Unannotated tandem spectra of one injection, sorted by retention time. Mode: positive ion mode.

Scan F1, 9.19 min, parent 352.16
351.88:20  350.00:13  348.62:12  347.75:8  344.25:14  342.88:38  335.88:28  333.88:100  333.00:26  332.88:25  331.88:8  330.88:11  328.75:7  324.88:11  324.62:12  320.00:12  318.75:8  311.62:11  309.00:7  307.75:11  305.00:14  283.38:7  282.62:12  269.62:9  268.62:7  259.62:10  257.50:10  235.50:7  229.62:27  227.75:7  227.62:13  212.38:7  188.62:10  180.62:19  136.88:12  122.50:7

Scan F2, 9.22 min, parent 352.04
350.50:23  349.25:14  347.50:13  343.75:11  342.88:12  341.88:18  339.75:12  338.75:9  335.75:9  334.00:78  333.88:100  332.88:20  332.75:18  330.88:13  325.75:17  324.62:14  317.88:9  317.12:6  308.62:10  308.00:8  305.12:11  300.50:13  292.75:13  283.75:6  273.88:9  249.50:11  248.75:8  229.62:21  227.50:22  213.62:13  211.50:9  209.50:9  204.62:15  192.50:9  185.50:11  180.62:8

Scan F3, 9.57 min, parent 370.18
370.00:7  368.62:11  367.75:7  358.12:7  355.75:4  354.12:5  353.88:6  353.12:16  351.88:100  350.88:12  350.00:8  349.62:6  348.62:3  348.00:2  344.50:3  342.62:7  326.88:4  324.38:3  322.00:3  311.12:4  308.75:3  305.50:4  282.75:4  261.88:3  255.50:7  254.75:3  250.50:3  232.38:3  231.62:4  230.75:3  229.50:24  205.62:4  199.75:3  189.38:3  185.75:3  175.62:3

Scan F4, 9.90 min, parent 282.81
280.88:35  280.38:35  278.00:11  272.50:42  269.75:47  268.88:22  266.88:34  264.88:71  263.75:69  263.25:17  262.75:20  261.62:48  253.75:11  252.75:23  246.88:41  238.75:26  237.62:22  224.50:28  222.75:26  221.25:9  214.38:37  213.38:22  208.25:18  206.62:64  205.38:22  200.75:46  198.75:26  176.62:100  176.00:26  168.88:12  167.88:28  162.50:27  141.00:22  132.62:35  122.75:37  120.75:29

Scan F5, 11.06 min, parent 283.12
280.50:22  279.50:15  277.88:15  276.88:3  274.00:8  270.38:24  266.88:9  265.75:12  264.38:34  263.88:23  263.25:20  262.50:15  261.75:10  260.50:24  258.38:16  254.38:18  252.75:19  246.75:23  244.88:18  231.12:8  224.75:3  223.75:8  215.25:6  214.25:6  211.50:14  206.62:100  204.88:17  198.75:22  194.62:20  180.12:2  176.62:69  164.88:4  153.75:14  152.62:22  132.62:44  108.88:22

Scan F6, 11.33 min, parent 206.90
204.62:68  193.38:18  192.25:40  191.38:77  189.75:31  187.75:19  186.38:35  182.25:10  178.75:13  176.62:100  160.75:37  150.88:75  147.88:7  138.62:8  137.62:14  136.75:29  132.62:15  124.00:5  122.38:26  120.88:19

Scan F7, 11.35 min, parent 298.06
298.12:6  296.12:15  294.75:6  289.62:8  287.38:15  286.62:8  285.50:7  284.62:9  284.12:7  282.62:8  282.00:11  281.75:14  280.00:97  279.75:100  278.88:34  277.88:5  276.50:7  270.88:5  261.75:9  260.88:9  253.00:5  250.75:6  238.62:7  232.00:5  225.88:6  211.62:7  206.88:4  158.50:13  157.50:10  156.12:9  141.62:10  140.62:62  123.88:2  122.75:70  121.50:12

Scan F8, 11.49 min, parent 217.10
215.25:13  214.50:40  213.12:45  210.62:72  204.62:50  203.38:46  202.25:46  200.38:72  197.88:42  187.62:96  186.88:20  174.50:28  171.62:30  162.12:32  157.50:60  150.50:42  135.75:37  132.38:31  127.75:58  120.50:52  114.50:100  113.62:22

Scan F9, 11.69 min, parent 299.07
299.38:4  296.75:8  295.25:4  294.75:4  290.38:4  287.75:5  286.88:4  285.50:4  284.75:4  283.00:9  281.88:16  280.88:79  279.75:90  278.88:20  271.62:3  264.75:3  263.75:8  263.62:5  257.00:3  240.62:4  230.75:4  227.62:5  223.88:6  209.75:8  206.25:4  198.38:8  197.50:7  169.50:3  158.62:4  157.62:6  140.75:100  139.62:8  131.62:5  124.00:3  122.88:35  122.75:52

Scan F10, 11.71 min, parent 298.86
288.50:4  286.38:3  284.75:7  282.62:10  281.88:20  280.75:68  279.75:100  279.00:32  277.75:3  277.25:2  273.75:6  270.38:6  268.50:6  264.12:7  262.75:5  261.62:4  256.50:4  254.62:3  252.75:2  238.75:5  211.50:7  209.88:2  157.50:10  156.50:5  140.75:48  129.62:5  122.75:53  120.62:4  104.75:4

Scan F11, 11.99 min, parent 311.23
311.50:10  309.12:10  307.50:12  299.50:8  298.50:22  297.75:11  296.88:9  295.25:3  293.88:32  292.88:100  291.75:20  290.75:14  289.62:9  288.62:20  286.75:6  284.62:12  282.88:12  281.62:14  267.00:7  266.88:13  263.88:3  250.75:6  249.75:6  246.75:3  240.62:12  235.00:3  225.75:9  220.88:6  216.62:9  194.38:15  180.25:11  170.50:9  152.62:23  140.62:53  123.88:7  122.88:72

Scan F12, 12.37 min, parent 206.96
204.62:26  203.38:17  201.50:13  194.25:19  192.50:37  191.62:44  190.00:23  186.75:42  179.75:57  178.88:14  177.50:28  176.62:100  175.50:39  164.62:12  163.50:21  158.50:16  154.62:14  123.75:25  123.12:22  108.12:62  107.00:10

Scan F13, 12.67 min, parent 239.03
239.12:11  236.62:21  236.38:25  226.00:7  222.75:26  222.12:11  220.75:100  219.62:15  218.75:23  197.38:14  194.62:39  184.88:2  180.62:28  178.62:11  176.50:46  174.62:12  164.62:10  162.75:14  158.50:18  150.62:9  132.75:80  117.75:27  108.75:9

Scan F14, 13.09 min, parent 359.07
358.75:16  357.00:30  355.75:13  354.88:11  353.12:9  346.62:17  343.00:10  342.62:15  342.00:19  341.25:21  340.88:25  340.12:24  339.12:13  336.88:21  334.25:14  332.12:12  330.75:17  330.62:16  317.75:36  316.50:22  315.88:17  314.88:8  312.88:22  301.12:11  298.75:15  282.88:34  271.62:8  256.75:9  255.62:9  225.75:53  212.50:9  207.62:100  206.75:27  202.50:14  201.75:38  201.50:49

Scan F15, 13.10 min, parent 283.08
283.00:9  280.88:41  277.88:13  269.62:21  268.62:15  266.88:20  264.75:83  263.12:8  262.88:9  253.88:18  253.62:24  247.75:6  246.75:46  238.62:16  224.75:10  222.75:9  212.75:6  209.75:12  206.62:100  205.38:31  194.62:16  180.88:9  178.75:18  176.62:34  175.62:15  174.88:13  167.12:15  163.75:15  146.62:16  140.75:22  134.50:17  132.75:53  123.88:10  122.12:17  114.00:9  106.88:11

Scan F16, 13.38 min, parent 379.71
379.50:7  376.88:9  368.75:14  366.50:9  365.75:7  363.75:5  363.12:4  362.12:32  361.12:31  360.00:100  358.38:5  357.50:4  356.50:4  352.62:8  349.75:5  346.00:7  344.50:9  337.00:5  336.12:4  332.75:5  331.88:6  328.50:5  320.88:6  319.00:5  315.75:7  310.75:9  302.75:5  285.88:8  262.50:6  253.75:5  248.62:4  234.62:7  229.62:18  227.88:5  217.50:6  134.62:5

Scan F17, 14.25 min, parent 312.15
312.00:4  310.00:9  303.25:6  297.00:3  296.00:11  295.62:8  293.88:75  293.75:89  293.00:22  292.00:4  283.88:6  282.88:7  280.75:3  279.62:11  279.00:3  277.75:14  274.88:6  264.50:5  259.75:12  247.75:5  238.88:3  223.50:5  211.50:9  204.62:4  192.38:4  184.88:3  182.38:7  181.62:4  174.50:5  157.50:4  140.75:100  139.38:22  132.50:4  122.88:52  121.38:5  120.75:6

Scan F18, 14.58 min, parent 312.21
312.12:2  310.00:5  297.75:4  296.50:2  296.00:6  293.88:100  292.75:4  292.00:2  278.00:6  277.88:7  274.88:2  259.88:6  245.88:4  237.50:2  219.62:2  209.62:3  201.38:3  185.62:2  180.75:3  171.62:10  157.62:3  155.62:4  152.62:2  140.75:97  139.88:8  139.00:4  138.88:3  122.88:55  122.00:5  120.75:6

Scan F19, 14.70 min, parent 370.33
358.88:4  353.88:3  352.00:99  351.88:100  320.00:2  180.75:18  180.62:21

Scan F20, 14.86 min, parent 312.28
298.00:5  297.88:7  294.00:100  292.88:2  280.00:3  279.88:4  261.88:2  209.62:2  171.62:16  157.62:4  140.75:59  139.75:5  123.88:6  122.88:48

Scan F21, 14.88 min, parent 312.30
299.12:3  298.00:7  295.88:3  294.88:19  294.00:100  293.88:100  292.88:3  292.62:3  279.88:3  171.62:14  157.62:4  140.88:45  140.75:51  139.75:3  122.88:40  121.88:3

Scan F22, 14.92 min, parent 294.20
281.75:12  280.00:81  279.88:93  276.00:5  263.88:10  261.75:100  260.75:7  260.00:8  251.88:13  251.75:14  248.88:5  238.75:12  237.62:39  233.88:18  232.62:15  225.75:55  223.62:93  220.75:5  219.75:8  212.75:5  211.62:43  209.62:71  197.50:15  195.62:52  194.12:5  184.62:13  183.62:35  171.62:38  169.75:31  157.62:14  141.75:12  124.00:6  122.75:76  121.75:11  120.75:37  119.88:5

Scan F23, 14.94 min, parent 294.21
281.75:13  279.88:100  276.00:9  264.00:7  261.75:94  260.75:7  251.75:23  239.75:9  237.75:45  236.88:7  233.75:10  226.75:19  225.62:67  224.62:11  223.62:85  221.88:12  212.62:16  211.62:48  211.12:12  209.62:93  197.75:15  195.62:72  183.62:66  183.50:68  174.75:12  171.62:30  169.62:24  164.75:13  157.62:19  156.12:10  155.62:12  134.88:10  122.88:60  121.88:8  120.88:24  109.00:7

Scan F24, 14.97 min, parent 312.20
298.88:2  298.00:6  294.00:95  293.88:100  292.88:2  279.88:5  171.75:10  171.50:11  157.75:3  140.75:55  139.38:3  122.88:44  121.75:2

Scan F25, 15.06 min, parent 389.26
371.00:100  369.88:3  369.25:2  353.00:47  325.00:94  307.00:35  246.75:2  246.62:3  228.62:13  182.62:15  180.62:3

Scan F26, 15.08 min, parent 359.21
359.12:35  357.50:11  349.75:11  349.00:12  348.75:14  342.88:31  341.88:23  340.88:14  339.88:11  339.12:19  336.75:11  336.62:13  335.25:11  333.50:13  331.00:86  330.88:100  330.00:16  314.88:89  313.88:35  313.00:66  311.88:11  311.12:16  283.00:14  282.75:19  235.75:23  235.62:28  234.50:85  233.25:11  216.62:43  214.62:11  207.62:20  206.62:47  205.75:15  202.50:14  201.62:64  188.62:32

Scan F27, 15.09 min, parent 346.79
345.25:4  345.12:8  344.12:4  343.12:4  342.38:3  335.00:3  333.88:12  332.75:2  330.00:72  328.00:100  327.00:8  326.88:7  326.38:3  318.00:2  316.88:4  311.88:10  309.88:9  305.75:3  300.62:2  298.00:13  297.88:17  285.88:2  273.62:3  254.12:3  218.75:2  218.62:3  204.62:10  197.62:2  188.50:3  174.50:3  140.62:4  122.75:2

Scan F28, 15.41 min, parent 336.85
335.12:84  334.00:15  332.62:6  325.12:11  320.00:100  319.00:73  318.00:10  317.12:21  315.38:6  314.88:8  303.12:8  302.00:9  297.62:6  292.88:9  291.12:7  290.75:6  278.75:7  278.00:7  276.88:18  274.88:9  262.62:7  260.88:84  258.88:7  220.50:7  218.75:9  206.75:9  202.12:9  192.88:11  192.12:8  180.75:59  180.62:69  179.50:9  178.50:31  141.75:6  140.75:63  122.88:55

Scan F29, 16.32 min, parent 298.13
297.75:5  296.62:6  295.75:3  293.25:8  286.25:3  281.88:86  280.88:89  279.88:100  278.88:20  278.75:30  277.88:7  277.75:13  268.75:8  263.88:58  261.88:6  261.75:11  251.88:3  248.75:9  239.75:10  238.75:7  236.62:6  235.50:11  233.62:13  228.62:9  198.38:9  193.50:7  180.50:11  179.50:7  168.00:6  157.75:15  156.62:18  140.75:92  139.62:12  123.75:5  122.75:56  121.50:8

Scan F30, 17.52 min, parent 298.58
296.25:2  296.12:3  288.38:7  287.12:7  286.50:7  284.62:7  281.88:81  281.00:26  279.75:100  278.88:13  276.88:5  276.12:6  273.50:8  263.88:28  262.75:6  261.62:6  261.00:2  253.75:10  252.62:8  251.88:2  251.00:4  238.50:5  226.50:6  223.88:4  211.62:11  208.62:9  194.75:7  193.50:6  156.62:9  146.12:5  140.75:40  126.62:6  122.75:28

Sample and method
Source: Streptomyces coelicolor
Acquired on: 6310 Ion Trap LC/MS
Preparation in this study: Culture extracts from 2 L or 6 day cultures, fractions analysed on 6310 Ion Trap LC/MS, positive mode.
Medium: SPM
Fraction: alpha
Method: positive mode, ion trap LC/MS
Strain: M1152/R10
Title: M1152/R10 alpha, beta, gamma 20170912
Tags: streptomyces coelicolor
